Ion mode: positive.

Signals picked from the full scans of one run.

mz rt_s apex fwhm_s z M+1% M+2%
549.512 1035 4.4e1 8 - - -
421.329 1035 3.0e1 7 - - -
523.499 1035 3.0e1 4 - - -
103.960 1035 2.7e1 16 - - -
526.420 1035 2.7e1 19 - - -
612.650 1035 1.9e1 4 - - -
503.414 1035 1.7e1 6 - - -
331.209 1035 1.7e1 3 - - -
540.535 1035 5.4e1 9 - - -
673.625 1035 4.7e1 7 - - -
545.476 1035 3.9e1 13 - - -
756.676 1035 3.8e1 5 - - -
583.592 1035 3.6e1 13 - - -
699.612 1035 3.0e1 4 - - -
555.554 1035 2.5e1 7 - - -
304.980 1035 1.3e1 4 - - -
677.662 1036 4.1e1 8 - - -
522.493 1036 3.7e1 3 - - -
521.475 1036 3.5e1 5 - - -
385.295 1036 3.4e1 5 - - -
103.957 1036 2.0e1 4 - - -
927.243 1036 1.1e1 5 - - -
357.263 1036 4.6e1 24 - - -
534.492 1036 4.2e1 13 - - -
584.485 1036 2.8e1 4 - - -
677.483 1036 2.6e1 5 - - -
406.321 1036 2.4e1 4 - - -
719.530 1036 2.3e1 5 - - -
497.482 1036 1.7e1 5 - - -
661.628 1037 4.6e1 4 - - -
399.306 1037 4.1e1 5 - - -
570.595 1037 3.6e1 4 - - -
438.378 1037 2.5e1 5 - - -
504.442 1037 2.1e1 3 - - -
573.497 1037 4.9e1 5 - - -
599.523 1037 4.5e1 4 - - -
487.360 1037 4.3e1 15 - - -
611.621 1037 3.7e1 4 - - -
738.528 1037 2.2e1 4 - - -
704.530 1037 1.6e1 4 - - -
583.475 1037 1.4e1 8 - - -
688.655 1038 5.3e1 8 - - -
668.603 1038 3.8e1 5 - - -
767.532 1038 3.5e1 4 - - -
408.366 1038 2.0e1 5 - - -
498.386 1038 1.6e1 7 - - -
681.475 1038 5.0e1 7 - - -
637.638 1038 4.1e1 3 - - -
429.314 1038 4.0e1 5 - - -
565.535 1038 4.0e1 3 - - -
682.639 1038 3.8e1 3 - - -
508.469 1038 2.8e1 3 - - -
380.338 1038 2.6e1 5 - - -
530.476 1038 2.4e1 4 - - -
844.636 1039 4.5e1 9 - - -
506.454 1039 3.0e1 7 - - -
440.368 1039 2.8e1 6 - - -
761.558 1039 2.8e1 3 - - -
731.465 1039 2.5e1 7 - - -
1357.952 1039 1.5e1 4 - - -
707.504 1039 2.7e1 5 - - -
562.529 1040 5.4e1 4 - - -
565.546 1040 5.0e1 4 - - -
649.617 1040 4.7e1 6 - - -
670.637 1040 2.9e1 6 - - -
661.495 1040 1.9e1 6 - - -
364.340 1040 1.2e1 4 - - -
721.499 1040 3.5e1 6 - - -
669.588 1040 3.5e1 4 - - -
371.279 1040 2.4e1 3 - - -
391.295 1040 2.4e1 6 - - -
721.713 1040 2.3e1 10 - - -
105.957 1040 1.5e1 6 - - -
401.288 1041 4.3e1 9 - - -
702.414 1041 3.9e1 7 - - -
560.499 1041 3.9e1 3 - - -
102.127 1041 3.6e1 14 - - -
313.233 1041 2.7e1 5 - - -
518.450 1041 2.5e1 6 - - -
102.090 1041 2.3e1 6 - - -
611.506 1041 1.7e1 7 - - -
526.534 1041 4.4e1 5 - - -
718.694 1041 4.2e1 5 - - -
657.611 1041 3.5e1 4 - - -
406.339 1041 2.2e1 5 - - -
410.337 1041 1.3e1 3 - - -
534.499 1042 4.7e1 11 - - -
677.663 1042 3.8e1 4 - - -
355.276 1042 2.5e1 9 - - -
422.371 1042 2.1e1 6 - - -
651.628 1042 4.6e1 6 - - -
641.574 1042 3.8e1 6 - - -
487.362 1042 3.3e1 4 - - -
413.274 1043 4.6e1 6 - - -
675.645 1043 3.4e1 6 - - -
728.687 1043 3.2e1 3 - - -
505.451 1043 2.1e1 6 - - -
419.309 1043 1.9e1 3 - - -
615.540 1043 4.3e1 4 - - -
445.311 1043 4.1e1 3 - - -
525.499 1043 3.0e1 5 - - -
341.266 1043 2.5e1 4 - - -
744.718 1043 2.4e1 6 - - -
503.413 1043 2.0e1 4 - - -
170.102 1043 1.4e1 2 - - -
554.547 1044 5.2e1 6 - - -
581.579 1044 5.0e1 3 - - -
613.544 1044 4.2e1 2 - - -
510.483 1044 3.7e1 4 - - -
559.498 1044 2.6e1 7 - - -
705.709 1044 2.5e1 5 - - -
509.485 1044 2.2e1 14 - - -
547.483 1044 3.6e1 4 - - -
226.951 1044 2.4e1 4 - - -
573.505 1045 4.7e1 9 - - -
704.676 1045 4.6e1 5 - - -
715.667 1045 2.7e1 5 - - -
521.468 1045 2.6e1 7 - - -
103.956 1045 2.2e1 6 - - -
492.437 1045 2.0e1 3 - - -
250.176 1045 1.3e1 4 - - -
686.644 1045 5.5e1 10 - - -
587.511 1045 4.9e1 3 - - -
536.515 1045 4.7e1 3 - - -
600.530 1045 4.2e1 7 - - -
146.980 1045 3.8e1 7 - - -
512.512 1045 3.7e1 4 - - -
371.267 1045 2.3e1 7 - - -
515.421 1045 1.8e1 3 - - -
565.548 1046 4.8e1 5 - - -
217.106 1046 3.3e1 12 - - -
399.314 1046 2.9e1 6 - - -
158.965 1046 1.8e1 14 - - -
491.426 1046 1.7e1 6 - - -
546.485 1046 4.8e1 17 - - -
702.663 1046 4.7e1 6 - - -
558.488 1046 3.1e1 12 - - -
571.475 1046 2.6e1 3 - - -
541.556 1046 2.4e1 5 - - -
380.343 1046 1.9e1 5 - - -
501.398 1046 1.7e1 5 - - -
637.411 1046 1.5e1 5 - - -
522.497 1047 4.6e1 9 - - -
747.546 1047 3.2e1 3 - - -
505.442 1047 2.4e1 4 - - -
542.566 1047 2.4e1 5 - - -
540.545 1047 5.2e1 8 - - -
553.542 1047 4.3e1 21 - - -
655.589 1047 3.7e1 7 - - -
523.495 1047 3.3e1 8 - - -
136.021 1047 1.4e1 3 - - -
534.490 1048 5.2e1 9 - - -
551.513 1048 4.3e1 5 - - -
597.609 1048 3.6e1 6 - - -
684.210 1048 2.8e1 7 - - -
532.481 1048 2.4e1 7 - - -
452.396 1048 2.3e1 7 - - -
729.627 1048 2.3e1 6 - - -
698.212 1048 2.2e1 7 - - -
158.969 1048 1.6e1 5 - - -
522.487 1048 4.5e1 8 - - -
705.533 1048 4.3e1 4 - - -
629.551 1048 3.8e1 6 - - -
611.628 1048 3.5e1 3 - - -
683.614 1048 3.3e1 6 - - -
570.610 1048 2.5e1 6 - - -
548.508 1049 5.3e1 17 - - -
601.530 1049 5.1e1 8 - - -
758.715 1049 2.9e1 4 - - -
443.327 1049 2.9e1 3 - - -
481.433 1049 1.7e1 5 - - -
704.696 1049 4.6e1 3 - - -
525.509 1049 3.9e1 4 - - -
539.524 1049 3.6e1 20 - - -
487.361 1049 3.1e1 5 - - -
691.670 1049 2.9e1 9 - - -
429.323 1049 2.7e1 6 - - -
265.964 1049 2.5e1 6 - - -
355.281 1049 2.1e1 6 - - -
698.646 1050 4.1e1 7 - - -
546.496 1050 4.0e1 11 - - -
571.493 1050 3.6e1 5 - - -
759.630 1050 1.8e1 5 - - -
407.335 1050 1.1e1 7 - - -
560.509 1050 4.5e1 9 - - -
694.686 1050 4.2e1 4 - - -
585.507 1050 3.4e1 5 - - -
522.498 1050 3.3e1 3 - - -
729.643 1050 2.9e1 2 - - -
129.992 1050 2.6e1 8 - - -
217.110 1050 2.6e1 4 - - -
146.984 1051 3.9e1 8 - - -
657.590 1051 3.9e1 3 - - -
508.473 1051 3.5e1 5 - - -
639.659 1051 3.1e1 5 - - -
757.692 1051 2.0e1 4 - - -
503.414 1051 2.0e1 5 - - -
484.497 1051 1.5e1 6 - - -
537.515 1051 4.4e1 7 - - -
679.664 1051 3.6e1 4 - - -
669.604 1051 3.5e1 5 - - -
747.548 1051 3.1e1 3 - - -
738.696 1051 2.9e1 6 - - -
524.503 1052 4.7e1 3 - - -
561.510 1052 4.3e1 6 - - -
569.573 1052 3.8e1 4 - - -
535.490 1052 3.5e1 15 - - -
521.476 1052 3.2e1 7 - - -
494.468 1052 2.3e1 5 - - -
706.515 1052 2.2e1 8 - - -
731.696 1052 1.9e1 4 - - -
668.625 1052 5.4e1 3 - - -
670.615 1052 5.2e1 5 - - -
588.535 1052 5.1e1 7 - - -
613.532 1052 4.2e1 5 - - -
598.520 1052 4.1e1 5 - - -
217.106 1052 3.5e1 9 - - -
664.462 1052 3.0e1 5 - - -
484.383 1052 2.1e1 4 - - -
473.346 1052 1.9e1 3 - - -
469.426 1052 1.1e1 3 - - -
589.543 1053 4.6e1 6 - - -
445.309 1053 3.6e1 14 - - -
520.478 1053 3.2e1 13 - - -
539.535 1053 3.1e1 6 - - -
464.410 1053 1.3e1 5 - - -
170.097 1053 1.3e1 4 - - -
565.535 1053 5.2e1 7 - - -
659.615 1053 4.6e1 5 - - -
556.566 1053 3.0e1 4 - - -
528.551 1053 1.9e1 9 - - -
691.517 1054 4.5e1 4 - - -
524.517 1054 4.2e1 5 - - -
551.525 1054 3.7e1 10 - - -
734.717 1054 3.5e1 5 - - -
102.091 1054 1.9e1 6 - - -
514.536 1054 1.8e1 3 - - -
844.681 1054 1.6e1 6 - - -
533.475 1054 3.1e1 6 - - -
511.487 1054 2.8e1 5 - - -
273.170 1054 2.6e1 11 - - -
401.286 1055 4.4e1 4 - - -
546.502 1055 3.5e1 4 - - -
531.374 1055 1.9e1 5 - - -
102.129 1055 4.6e1 14 - - -
557.447 1055 2.9e1 4 - - -
167.156 1055 2.7e1 3 - - -
517.445 1055 2.1e1 4 - - -
124.088 1055 1.7e1 6 - - -
145.985 1056 4.0e1 7 - - -
621.419 1056 1.5e1 3 - - -
445.309 1056 3.6e1 14 - - -
581.560 1057 5.3e1 3 - - -
641.600 1057 5.0e1 4 - - -
661.634 1057 4.4e1 4 - - -
141.141 1057 3.4e1 5 - - -
547.491 1057 3.2e1 7 - - -
430.914 1057 3.0e1 5 - - -
158.965 1057 5.2e1 8 - - -
523.494 1057 4.1e1 5 - - -
742.666 1057 3.5e1 5 - - -
709.501 1057 3.0e1 3 - - -
514.531 1057 1.7e1 3 - - -
533.356 1057 1.7e1 6 - - -
410.345 1057 1.5e1 3 - - -
673.641 1058 3.9e1 6 - - -
599.522 1058 3.9e1 5 - - -
712.642 1058 3.7e1 4 - - -
611.621 1058 3.4e1 4 - - -
519.457 1058 3.4e1 4 - - -
681.602 1058 3.1e1 3 - - -
385.295 1058 2.6e1 7 - - -
135.005 1058 1.9e1 5 - - -
629.557 1058 5.1e1 6 - - -
586.520 1058 3.8e1 7 - - -
675.649 1058 3.8e1 4 - - -
556.450 1058 2.0e1 6 - - -
242.924 1058 1.7e1 3 - - -
587.513 1059 4.9e1 10 - - -
665.643 1059 4.7e1 5 - - -
711.636 1059 2.6e1 5 - - -
752.517 1059 2.5e1 4 - - -
720.691 1059 5.2e1 5 - - -
528.543 1059 2.4e1 3 - - -
752.675 1059 2.3e1 5 - - -
128.144 1059 1.6e1 9 - - -
792.677 1059 1.4e1 4 - - -
236.985 1059 9.1e0 4 - - -
685.635 1060 4.2e1 9 - - -
710.674 1060 3.8e1 4 - - -
509.483 1060 2.2e1 5 - - -
575.520 1060 5.4e1 14 - - -
661.620 1060 5.2e1 4 - - -
560.514 1060 5.0e1 3 - - -
702.670 1060 4.8e1 5 - - -
565.544 1060 4.8e1 6 - - -
522.492 1060 4.6e1 7 - - -
531.459 1060 3.6e1 5 - - -
597.604 1060 3.2e1 4 - - -
505.444 1060 2.6e1 12 - - -
649.632 1061 5.4e1 4 - - -
561.508 1061 4.8e1 4 - - -
732.724 1061 2.9e1 7 - - -
764.724 1061 2.1e1 4 - - -
438.383 1061 2.0e1 3 - - -
727.655 1061 1.7e1 5 - - -
589.531 1061 5.4e1 3 - - -
695.536 1061 3.7e1 5 - - -
549.501 1062 5.0e1 13 - - -
643.570 1062 4.5e1 5 - - -
698.664 1062 3.3e1 5 - - -
504.437 1062 2.6e1 4 - - -
548.506 1062 5.3e1 10 - - -
663.648 1062 5.3e1 8 - - -
744.708 1062 3.2e1 5 - - -
484.374 1062 2.4e1 3 - - -
661.628 1063 5.0e1 7 - - -
524.509 1063 5.3e1 6 - - -
708.498 1063 3.7e1 6 - - -
525.505 1063 3.4e1 7 - - -
508.484 1063 3.3e1 5 - - -
313.237 1063 2.9e1 6 - - -
625.544 1063 2.8e1 4 - - -
129.992 1063 2.6e1 5 - - -
339.347 1063 2.3e1 4 - - -
477.405 1063 2.2e1 6 - - -
769.693 1063 1.8e1 7 - - -
510.493 1064 3.8e1 4 - - -
492.454 1064 2.4e1 5 - - -
701.672 1064 2.3e1 4 - - -
738.670 1064 2.1e1 3 - - -
729.696 1064 1.6e1 3 - - -
558.481 1064 2.8e1 5 - - -
507.464 1064 2.5e1 9 - - -
484.476 1064 2.4e1 7 - - -
494.456 1064 2.2e1 4 - - -
443.336 1064 2.1e1 3 - - -
628.569 1065 5.1e1 5 - - -
536.510 1065 5.0e1 4 - - -
704.685 1065 4.9e1 4 - - -
694.682 1065 4.7e1 3 - - -
627.544 1065 4.1e1 7 - - -
401.287 1065 4.0e1 6 - - -
684.622 1065 4.0e1 4 - - -
532.474 1065 3.1e1 4 - - -
539.520 1066 5.3e1 4 - - -
628.579 1066 4.8e1 5 - - -
549.514 1066 4.8e1 3 - - -
584.594 1066 4.0e1 3 - - -
396.336 1066 1.9e1 4 - - -
686.641 1066 4.4e1 7 - - -
535.486 1066 4.3e1 6 - - -
612.626 1066 3.3e1 5 - - -
523.497 1066 2.6e1 7 - - -
518.444 1066 2.3e1 4 - - -
491.428 1066 1.8e1 5 - - -
927.228 1066 1.6e1 6 - - -
706.697 1067 4.1e1 4 - - -
482.449 1067 3.1e1 5 - - -
147.988 1067 2.4e1 2 - - -
391.286 1067 2.4e1 3 - - -
504.446 1067 2.1e1 5 - - -
487.361 1067 2.1e1 3 - - -
691.506 1067 2.1e1 3 - - -
664.462 1067 1.9e1 3 - - -
457.334 1067 1.5e1 6 - - -
145.986 1068 4.8e1 3 - - -
273.168 1068 2.6e1 8 - - -
693.639 1068 3.4e1 5 - - -
665.651 1069 4.3e1 6 - - -
139.923 1070 5.1e1 2 - - -
244.887 1070 5.1e1 3 - - -
142.964 1070 3.8e1 3 - - -
268.885 1070 2.8e1 3 - - -
158.002 1071 4.4e1 12 - - -
342.813 1071 3.0e1 4 - - -
399.812 1071 2.9e1 3 - - -
138.970 1071 3.7e1 5 - - -
108.960 1071 1.8e1 3 - - -
370.828 1072 4.9e1 6 - - -
239.888 1072 4.8e1 4 - - -
171.992 1072 4.1e1 4 - - -
125.966 1072 3.5e1 4 - - -
130.012 1072 2.8e1 4 - - -
139.467 1072 1.2e1 2 - - -
245.869 1072 4.2e1 5 - - -
354.835 1073 5.1e1 4 - - -
425.762 1073 4.9e1 5 - - -
394.767 1073 1.2e1 5 - - -
133.928 1074 2.8e1 5 - - -
160.952 1074 2.1e1 3 - - -
596.634 1075 7.2e0 7 - - -
184.984 1075 4.1e1 10 - - -
201.006 1075 3.2e1 5 - - -
143.960 1075 2.8e1 4 - - -
432.729 1075 1.0e1 5 - - -
156.970 1076 5.3e1 16 - - -
270.889 1076 4.1e1 7 - - -
126.963 1076 3.5e1 5 - - -
271.889 1076 2.3e1 2 - - -
